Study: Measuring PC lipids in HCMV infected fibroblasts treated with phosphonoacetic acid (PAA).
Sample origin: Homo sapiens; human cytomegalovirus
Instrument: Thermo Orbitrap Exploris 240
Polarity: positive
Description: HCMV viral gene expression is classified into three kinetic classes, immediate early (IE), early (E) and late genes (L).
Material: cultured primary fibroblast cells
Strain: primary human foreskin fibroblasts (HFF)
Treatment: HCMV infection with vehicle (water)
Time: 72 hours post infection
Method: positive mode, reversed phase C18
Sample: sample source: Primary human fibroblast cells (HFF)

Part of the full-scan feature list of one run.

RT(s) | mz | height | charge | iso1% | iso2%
550 | 251.1641 | 8.2e4 | - | - | -
550 | 1028.6519 | 7.8e4 | - | - | -
550 | 248.0255 | 7.6e4 | - | - | -
550 | 205.0859 | 6.1e4 | - | - | -
550 | 853.6872 | 2.3e5 | - | - | -
550 | 902.6957 | 9.4e4 | - | - | -
550 | 274.2741 | 8.1e4 | - | - | -
550 | 621.6296 | 7.9e4 | - | - | -
550 | 550.4102 | 7.7e4 | - | - | -
550 | 654.6782 | 6.7e4 | - | - | -
551 | 850.6105 | 6.4e4 | - | - | -
551 | 356.9089 | 6.4e4 | - | - | -
551 | 582.8620 | 6.2e4 | - | - | -
552 | 489.3133 | 9.1e4 | - | - | -
552 | 560.8713 | 8.2e4 | - | - | -
552 | 873.7039 | 7.3e4 | - | - | -
553 | 874.6260 | 2.1e5 | - | - | -
553 | 1010.6019 | 1.2e5 | - | - | -
554 | 852.6453 | 5.2e5 | 1 | 63 | -
554 | 506.4202 | 1.2e5 | - | - | -
555 | 896.7101 | 5.2e5 | 1 | 52 | 20
555 | 878.6994 | 3.5e5 | 1 | 58 | -
555 | 878.6616 | 1.9e5 | 1 | 61 | -
555 | 518.3838 | 9.7e4 | - | - | -
555 | 244.2271 | 8.8e4 | - | - | -
555 | 570.4572 | 8.2e4 | - | - | -
556 | 856.6780 | 5.1e5 | 1 | 67 | -
556 | 920.7099 | 4.9e5 | 1 | 62 | -
556 | 362.9262 | 1.5e5 | - | - | -
556 | 239.2250 | 1.1e5 | - | - | -
556 | 225.2092 | 1.1e5 | - | - | -
556 | 801.5695 | 7.3e4 | - | - | -
557 | 688.6006 | 7.7e5 | 1 | 48 | -
557 | 765.7442 | 4.9e5 | 1 | 45 | -
557 | 614.6228 | 2.1e5 | - | - | -
557 | 823.6769 | 1.5e5 | - | - | -
557 | 612.1821 | 1.0e5 | - | - | -
557 | 640.2979 | 9.5e4 | - | - | -
558 | 808.6021 | 3.4e5 | - | - | -
558 | 661.6157 | 1.2e5 | - | - | -
558 | 1056.8192 | 1.1e5 | - | - | -
558 | 248.0254 | 1.0e5 | - | - | -
558 | 944.7095 | 9.9e4 | - | - | -
559 | 338.2841 | 1.1e5 | - | - | -
559 | 577.4210 | 7.6e4 | - | - | -
560 | 749.7496 | 6.0e5 | 1 | 47 | -
560 | 735.7337 | 4.7e5 | 1 | 59 | -
560 | 843.7311 | 4.5e5 | 1 | 55 | -
560 | 699.6456 | 3.6e5 | - | - | -
560 | 922.7188 | 1.4e5 | - | - | -
560 | 858.6903 | 1.2e5 | - | - | -
560 | 221.1172 | 7.6e4 | - | - | -
561 | 763.7650 | 6.5e5 | 1 | 66 | -
561 | 372.3189 | 9.2e4 | - | - | -
562 | 546.4511 | 1.4e5 | - | - | -
563 | 705.5166 | 4.6e5 | - | - | -
563 | 656.6181 | 4.1e5 | - | - | -
563 | 732.5343 | 3.5e5 | - | - | -
563 | 576.4173 | 3.4e5 | - | - | -
563 | 822.6737 | 3.1e5 | - | - | -
563 | 799.5061 | 2.2e5 | - | - | -
563 | 946.7252 | 1.6e5 | - | - | -
563 | 1055.4841 | 1.6e5 | - | - | -
563 | 394.3466 | 1.0e5 | - | - | -
563 | 206.1904 | 8.9e4 | - | - | -
564 | 1032.8792 | 6.5e5 | 1 | 64 | 26
564 | 738.5484 | 4.1e5 | - | - | -
564 | 740.6762 | 3.9e5 | 1 | 46 | -
564 | 1288.1019 | 3.0e5 | - | - | -
564 | 715.5456 | 2.8e5 | 1 | 43 | -
564 | 919.5071 | 2.4e5 | - | - | -
564 | 724.6808 | 2.4e5 | - | - | -
564 | 482.4045 | 1.7e5 | - | - | -
564 | 226.1995 | 1.5e5 | - | - | -
564 | 699.2555 | 1.2e5 | - | - | -
565 | 819.5169 | 4.3e5 | - | - | -
565 | 884.7100 | 1.8e5 | 1 | 65 | -
565 | 481.3982 | 1.7e5 | - | - | -
565 | 282.2215 | 1.4e5 | - | - | -
566 | 634.6491 | 8.1e5 | 1 | 43 | -
566 | 735.7698 | 2.4e5 | - | - | -
566 | 854.6988 | 2.1e5 | 1 | 68 | -
566 | 721.7537 | 1.8e5 | - | - | -
567 | 753.7798 | 2.7e5 | - | - | -
567 | 674.6427 | 2.0e5 | - | - | -
567 | 668.6181 | 1.8e5 | - | - | -
567 | 739.7647 | 1.4e5 | - | - | -
567 | 829.6867 | 7.8e4 | - | - | -
568 | 367.3361 | 2.5e5 | - | - | -
568 | 762.5919 | 1.1e5 | - | - | -
568 | 904.7149 | 7.5e4 | - | - | -
569 | 689.5843 | 1.1e5 | - | - | -
569 | 768.7229 | 1.0e5 | - | - | -
570 | 660.6650 | 1.5e5 | - | - | -
570 | 679.6793 | 1.3e5 | - | - | -
570 | 684.6287 | 1.3e5 | - | - | -
570 | 733.5565 | 9.5e4 | - | - | -
570 | 814.6657 | 7.9e4 | - | - | -
571 | 981.2784 | 8.6e5 | 1 | 84 | 43
571 | 664.6599 | 6.6e5 | 1 | 44 | -
571 | 830.6990 | 3.2e5 | - | - | -
571 | 646.6497 | 2.9e5 | 1 | 54 | -
571 | 765.7806 | 2.7e5 | 1 | 55 | -
571 | 686.6407 | 2.0e5 | 1 | 55 | -
571 | 385.3467 | 2.0e5 | - | - | -
571 | 723.7333 | 7.3e4 | - | - | -
572 | 980.2777 | 8.1e5 | - | - | -
572 | 560.8713 | 8.0e4 | - | - | -
572 | 846.6214 | 7.4e4 | - | - | -
572 | 736.6810 | 7.4e4 | - | - | -
572 | 826.6673 | 6.9e4 | - | - | -
572 | 625.2357 | 6.2e4 | - | - | -
573 | 791.5625 | 1.2e5 | - | - | -
573 | 694.6343 | 9.9e4 | - | - | -
573 | 213.2044 | 7.6e4 | - | - | -
574 | 665.5693 | 6.4e4 | - | - | -
574 | 306.2768 | 6.3e4 | - | - | -
575 | 1058.8369 | 9.5e4 | - | - | -
575 | 236.1725 | 7.2e4 | - | - | -
575 | 838.8382 | 6.8e4 | - | - | -
575 | 520.4356 | 6.2e4 | - | - | -
576 | 856.7150 | 2.4e5 | - | - | -
576 | 831.7025 | 1.6e5 | 1 | 55 | -
576 | 881.7180 | 1.1e5 | - | - | -
576 | 685.4355 | 1.0e5 | - | - | -
576 | 594.6012 | 1.0e5 | - | - | -
576 | 712.4861 | 7.9e4 | - | - | -
576 | 661.5740 | 7.0e4 | - | - | -
576 | 718.8374 | 6.4e4 | - | - | -
577 | 647.4586 | 4.6e5 | 1 | 34 | -
577 | 656.6187 | 1.3e5 | - | - | -
577 | 700.2534 | 1.1e5 | - | - | -
577 | 740.7124 | 8.7e4 | - | - | -
578 | 306.2903 | 6.4e4 | - | - | -
579 | 858.6941 | 3.3e5 | 1 | 52 | 21
579 | 880.6765 | 1.5e5 | 1 | 39 | -
579 | 699.5928 | 8.5e4 | - | - | -
579 | 476.9064 | 6.2e4 | - | - | -
580 | 922.7254 | 3.3e5 | - | - | -
580 | 906.2592 | 1.1e5 | - | - | -
580 | 874.6531 | 9.4e4 | - | - | -
580 | 885.7129 | 8.1e4 | - | - | -
580 | 814.6881 | 7.1e4 | - | - | -
580 | 258.2700 | 6.3e4 | - | - | -
580 | 496.4196 | 6.1e4 | - | - | -
581 | 857.7181 | 1.4e5 | - | - | -
581 | 783.5715 | 8.6e4 | - | - | -
581 | 759.5731 | 6.9e4 | - | - | -
581 | 634.8759 | 6.3e4 | - | - | -
582 | 279.0933 | 2.0e5 | - | - | -
582 | 949.7447 | 1.1e5 | - | - | -
582 | 582.8620 | 7.3e4 | - | - | -
583 | 425.4461 | 1.0e5 | - | - | -
583 | 821.5215 | 9.1e4 | - | - | -
583 | 536.1651 | 7.8e4 | - | - | -
583 | 602.5874 | 7.2e4 | - | - | -
583 | 779.5922 | 6.9e4 | - | - | -
584 | 737.7492 | 2.1e5 | 1 | 62 | -
585 | 660.6650 | 5.6e5 | 1 | 50 | -
585 | 779.7961 | 4.8e5 | 1 | 60 | -
585 | 700.6572 | 3.7e5 | 1 | 48 | 15
585 | 751.7652 | 2.9e5 | - | - | -
585 | 765.7803 | 2.6e5 | 1 | 65 | -
585 | 923.7291 | 2.3e5 | - | - | -
585 | 722.7134 | 1.2e5 | - | - | -
585 | 544.1375 | 6.9e4 | - | - | -
586 | 872.6509 | 1.1e5 | - | - | -
586 | 207.1856 | 7.4e4 | - | - | -
586 | 906.7307 | 7.0e4 | - | - | -
587 | 762.5278 | 6.8e4 | - | - | -
587 | 491.3929 | 6.2e4 | - | - | -
588 | 533.4391 | 7.9e4 | - | - | -
588 | 668.6932 | 6.6e4 | - | - | -
589 | 213.2043 | 7.3e4 | - | - | -
589 | 691.4051 | 6.3e4 | - | - | -
589 | 625.2365 | 6.3e4 | - | - | -
589 | 249.1849 | 6.3e4 | - | - | -
590 | 1054.2969 | 7.7e5 | 1 | 92 | 99
590 | 430.3890 | 1.3e5 | - | - | -
590 | 661.6164 | 1.2e5 | - | - | -
590 | 698.6289 | 9.7e4 | - | - | -
591 | 670.6344 | 6.9e5 | 1 | 45 | -
591 | 635.5968 | 5.6e5 | 1 | 48 | -
591 | 675.5894 | 5.3e5 | 1 | 37 | -
591 | 712.6813 | 4.9e5 | 1 | 57 | -
591 | 754.7281 | 4.3e5 | 1 | 61 | -
591 | 727.7012 | 2.4e5 | - | - | -
591 | 660.6141 | 1.8e5 | - | - | -
591 | 740.7133 | 1.7e5 | 1 | 66 | -
591 | 251.1642 | 1.0e5 | - | - | -
591 | 577.4210 | 8.9e4 | - | - | -
591 | 975.7597 | 7.3e4 | - | - | -
591 | 640.6621 | 6.6e4 | - | - | -
592 | 1390.9764 | 1.5e5 | 1 | 76 | -
592 | 886.7249 | 8.7e4 | - | - | -
592 | 697.6488 | 6.7e4 | - | - | -
593 | 762.2188 | 7.2e4 | - | - | -
594 | 912.7406 | 8.9e4 | - | - | -
594 | 591.4364 | 8.6e4 | - | - | -
594 | 1395.9295 | 8.4e4 | 1 | 87 | -
594 | 651.8662 | 7.4e4 | - | - | -
595 | 948.7414 | 1.5e5 | - | - | -
595 | 696.6497 | 1.2e5 | - | - | -
595 | 610.6242 | 1.0e5 | - | - | -
595 | 517.4464 | 7.9e4 | - | - | -
595 | 497.3815 | 7.1e4 | - | - | -
595 | 512.4154 | 7.0e4 | - | - | -
595 | 612.1818 | 6.7e4 | - | - | -
596 | 318.2444 | 6.9e4 | - | - | -
596 | 974.7554 | 6.3e4 | - | - | -
598 | 453.4780 | 6.3e4 | - | - | -
599 | 1416.9897 | 1.1e5 | 1 | 80 | -
599 | 266.2226 | 6.3e4 | - | - | -
599 | 764.7126 | 6.3e4 | - | - | -
600 | 924.7403 | 2.1e5 | - | - | -
600 | 722.6658 | 1.0e5 | - | - | -
600 | 453.3667 | 9.1e4 | - | - | -
601 | 423.3261 | 8.6e4 | - | - | -
601 | 443.2194 | 8.3e4 | - | - | -
601 | 762.2187 | 7.8e4 | - | - | -
601 | 311.2945 | 6.5e4 | - | - | -
601 | 1421.9451 | 6.1e4 | - | - | -
602 | 870.6949 | 7.9e4 | - | - | -
603 | 665.5690 | 8.4e4 | - | - | -
603 | 746.5680 | 7.1e4 | - | - | -
604 | 687.2016 | 8.8e4 | - | - | -
604 | 900.7412 | 7.4e5 | - | - | -
604 | 700.2532 | 7.5e4 | - | - | -
605 | 858.7301 | 9.5e4 | 1 | 64 | -
605 | 488.8721 | 8.8e4 | - | - | -
605 | 384.3470 | 7.6e4 | - | - | -
606 | 902.7480 | 1.5e5 | - | - | -
606 | 1392.9904 | 1.5e5 | 1 | 81 | -
606 | 925.7442 | 1.3e5 | - | - | -
606 | 718.8373 | 8.7e4 | - | - | -
607 | 950.7565 | 1.7e5 | 1 | 57 | -
607 | 1443.0064 | 1.2e5 | 1 | 71 | -
607 | 912.7409 | 7.5e4 | - | - | -
607 | 510.0519 | 7.3e4 | - | - | -
608 | 1128.3153 | 6.2e5 | 1 | 107 | 103
608 | 1397.9467 | 9.2e4 | 1 | 120 | -
608 | 875.7286 | 7.6e4 | - | - | -
609 | 927.7602 | 3.2e5 | - | - | -
610 | 901.7447 | 4.1e5 | - | - | -
610 | 515.8910 | 9.8e4 | - | - | -
610 | 907.2601 | 9.1e4 | - | - | -
610 | 872.6503 | 9.0e4 | - | - | -
610 | 815.5857 | 6.3e4 | - | - | -
611 | 590.4777 | 9.8e4 | - | - | -
611 | 702.6607 | 8.2e4 | - | - | -
611 | 306.2903 | 6.4e4 | - | - | -
611 | 378.9003 | 6.3e4 | - | - | -
611 | 533.4393 | 6.3e4 | - | - | -
612 | 630.6183 | 3.5e5 | 1 | 49 | -
612 | 279.0933 | 1.7e5 | - | - | -
612 | 431.2478 | 7.6e4 | - | - | -
612 | 251.1642 | 7.0e4 | - | - | -
612 | 864.6261 | 6.2e4 | - | - | -
613 | 1419.0051 | 5.3e5 | 1 | 78 | 42
613 | 1401.9810 | 1.6e5 | 1 | 75 | -
613 | 1467.9270 | 1.1e5 | 1 | 76 | -
613 | 908.2585 | 7.6e4 | - | - | -
613 | 640.6619 | 7.2e4 | - | - | -
614 | 1423.9617 | 3.2e5 | 1 | 101 | 47
614 | 1445.9444 | 1.5e5 | 1 | 88 | 91
614 | 952.7719 | 1.1e5 | - | - | -
614 | 520.4358 | 7.3e4 | - | - | -
614 | 491.3926 | 7.1e4 | - | - | -
614 | 874.6531 | 6.3e4 | - | - | -
615 | 926.7568 | 5.4e5 | - | - | -
615 | 976.7725 | 8.1e4 | - | - | -
615 | 237.1961 | 7.5e4 | - | - | -
615 | 582.8621 | 7.2e4 | - | - | -
616 | 240.2322 | 7.6e4 | - | - | -
616 | 647.5586 | 6.3e4 | - | - | -
616 | 691.4051 | 6.3e4 | - | - | -
618 | 698.6657 | 3.1e5 | 1 | 46 | -
618 | 740.7125 | 2.0e5 | - | - | -
618 | 782.7596 | 1.8e5 | 1 | 63 | -
618 | 663.6287 | 1.6e5 | - | - | -
618 | 703.6209 | 1.5e5 | - | - | -
618 | 754.7284 | 1.1e5 | - | - | -
618 | 1427.9921 | 9.7e4 | 1 | 75 | -
618 | 768.7440 | 9.2e4 | - | - | -
618 | 492.8833 | 8.4e4 | - | - | -
618 | 779.5565 | 7.3e4 | - | - | -
618 | 1474.9793 | 7.0e4 | - | - | -
618 | 467.3824 | 6.7e4 | - | - | -
618 | 682.4868 | 6.4e4 | - | - | -
619 | 1445.0211 | 2.9e5 | 1 | 95 | -
619 | 724.6810 | 1.5e5 | - | - | -
619 | 1471.9607 | 1.2e5 | 1 | 63 | -
619 | 1469.0219 | 9.6e4 | 1 | 113 | -
619 | 680.7025 | 8.2e4 | - | - | -
619 | 668.6938 | 7.0e4 | - | - | -
619 | 765.6077 | 6.1e4 | - | - | -
620 | 1449.9756 | 2.2e5 | 1 | 73 | -
620 | 468.3889 | 6.4e4 | - | - | -
621 | 808.7754 | 7.2e4 | - | - | -
621 | 467.4939 | 6.9e4 | - | - | -
621 | 647.4583 | 6.4e4 | - | - | -
622 | 953.7754 | 9.3e4 | - | - | -
622 | 733.5570 | 8.4e4 | - | - | -
623 | 236.1726 | 8.6e4 | - | - | -
623 | 438.3786 | 7.8e4 | - | - | -
623 | 651.8661 | 7.1e4 | - | - | -
623 | 238.1673 | 6.3e4 | - | - | -
623 | 471.4519 | 6.1e4 | - | - | -
624 | 443.2192 | 1.2e5 | - | - | -
624 | 610.6244 | 8.9e4 | - | - | -
624 | 1495.0363 | 8.0e4 | - | - | -
624 | 862.6468 | 7.9e4 | - | - | -
624 | 544.1375 | 6.7e4 | - | - | -
624 | 718.8374 | 6.6e4 | - | - | -
625 | 1433.0218 | 1.1e5 | 1 | 104 | -
625 | 300.0722 | 8.0e4 | - | - | -
626 | 882.7330 | 2.0e5 | 1 | 67 | -
626 | 750.6973 | 1.3e5 | - | - | -
626 | 738.5498 | 1.0e5 | - | - | -
626 | 940.7727 | 7.1e4 | - | - | -
627 | 1202.3333 | 6.2e5 | 1 | 113 | 107
628 | 1421.0205 | 2.1e5 | 1 | 83 | 38
628 | 467.3826 | 6.4e4 | - | - | -
629 | 550.4099 | 1.0e5 | - | - | -
630 | 1471.0359 | 1.6e5 | 1 | 94 | -
630 | 1425.9754 | 1.3e5 | 1 | 123 | -
630 | 1476.9945 | 9.7e4 | - | - | -
630 | 1448.9643 | 8.5e4 | - | - | -
630 | 424.8968 | 7.4e4 | - | - | -
630 | 1469.9412 | 6.2e4 | - | - | -
631 | 812.6549 | 3.1e5 | 1 | 52 | -
631 | 854.7016 | 1.8e5 | - | - | -
631 | 394.3464 | 8.8e4 | - | - | -
631 | 1403.9954 | 7.0e4 | 1 | 81 | -
631 | 1497.9701 | 1.0e5 | - | - | -
631 | 978.7878 | 9.1e4 | - | - | -
631 | 680.7031 | 7.2e4 | - | - | -
631 | 445.1197 | 6.6e4 | - | - | -
631 | 950.7557 | 6.5e4 | - | - | -
632 | 530.4200 | 6.4e4 | - | - | -
632 | 661.6157 | 6.3e4 | - | - | -
633 | 726.6980 | 6.8e4 | - | - | -
634 | 1447.0363 | 7.6e5 | 1 | 86 | 42
634 | 1451.9920 | 5.0e5 | 1 | 80 | 50
634 | 871.6475 | 1.6e5 | 1 | 70 | -
634 | 1495.9578 | 1.5e5 | 1 | 104 | -
634 | 431.9169 | 6.8e4 | - | - | -
635 | 1473.9749 | 2.9e5 | 1 | 67 | 46
635 | 1430.0109 | 2.0e5 | 1 | 89 | 49
635 | 908.2586 | 8.2e4 | 1 | 68 | -
635 | 582.8622 | 6.2e4 | - | - | -
636 | 642.6031 | 7.3e4 | - | - | -
636 | 545.4393 | 7.2e4 | - | - | -
636 | 306.2904 | 6.7e4 | - | - | -
637 | 632.6337 | 2.0e5 | 1 | 37 | -
637 | 355.0698 | 1.1e5 | - | - | -
637 | 244.2271 | 6.8e4 | - | - | -
638 | 804.6043 | 8.4e4 | - | - | -
638 | 1497.0499 | 8.2e4 | 1 | 88 | -
638 | 760.8219 | 7.0e4 | - | - | -
639 | 928.7719 | 1.9e5 | - | - | -
639 | 559.4933 | 7.9e4 | - | - | -
639 | 497.3814 | 7.5e4 | - | - | -
639 | 512.4153 | 6.8e4 | - | - | -
639 | 719.4365 | 6.4e4 | - | - | -
640 | 1473.0519 | 2.4e5 | 1 | 99 | -
641 | 1478.0082 | 1.6e5 | 1 | 83 | -
641 | 1499.9889 | 9.9e4 | 1 | 102 | -
641 | 210.1852 | 8.3e4 | - | - | -
641 | 733.5573 | 6.8e4 | - | - | -
641 | 1521.9761 | 6.6e4 | 1 | 71 | -
641 | 625.2374 | 6.4e4 | - | - | -
642 | 929.7763 | 1.5e5 | - | - | -
642 | 1457.0304 | 8.8e4 | - | - | -
642 | 624.8467 | 7.8e4 | - | - | -
642 | 821.5210 | 7.5e4 | - | - | -
643 | 1276.3532 | 4.5e5 | - | - | -
643 | 726.6968 | 1.3e5 | - | - | -
644 | 1277.3542 | 6.9e5 | 1 | 85 | 74
644 | 205.0859 | 7.2e4 | - | - | -
646 | 954.7881 | 1.8e5 | 1 | 68 | -
646 | 1461.0540 | 8.2e4 | - | - | -
646 | 207.1856 | 7.8e4 | - | - | -
646 | 907.2598 | 7.3e4 | - | - | -
646 | 1500.0714 | 7.2e4 | - | - | -
646 | 560.8710 | 6.5e4 | - | - | -
646 | 491.3926 | 6.1e4 | - | - | -
647 | 738.5497 | 8.2e4 | - | - | -
648 | 685.4353 | 1.1e5 | - | - | -
648 | 740.6763 | 1.0e5 | - | - | -
648 | 1423.0372 | 1.0e5 | - | - | -
648 | 1456.0226 | 7.9e4 | - | - | -
649 | 684.6498 | 6.9e4 | - | - | -
649 | 642.6028 | 6.3e4 | - | - | -
650 | 1450.0556 | 1.3e5 | 1 | 63 | -
650 | 1499.0693 | 1.1e5 | - | - | -
650 | 752.7131 | 9.9e4 | - | - | -
650 | 582.8623 | 9.1e4 | - | - | -
650 | 680.7028 | 7.0e4 | - | - | -
651 | 1454.0053 | 1.8e5 | 1 | 58 | -
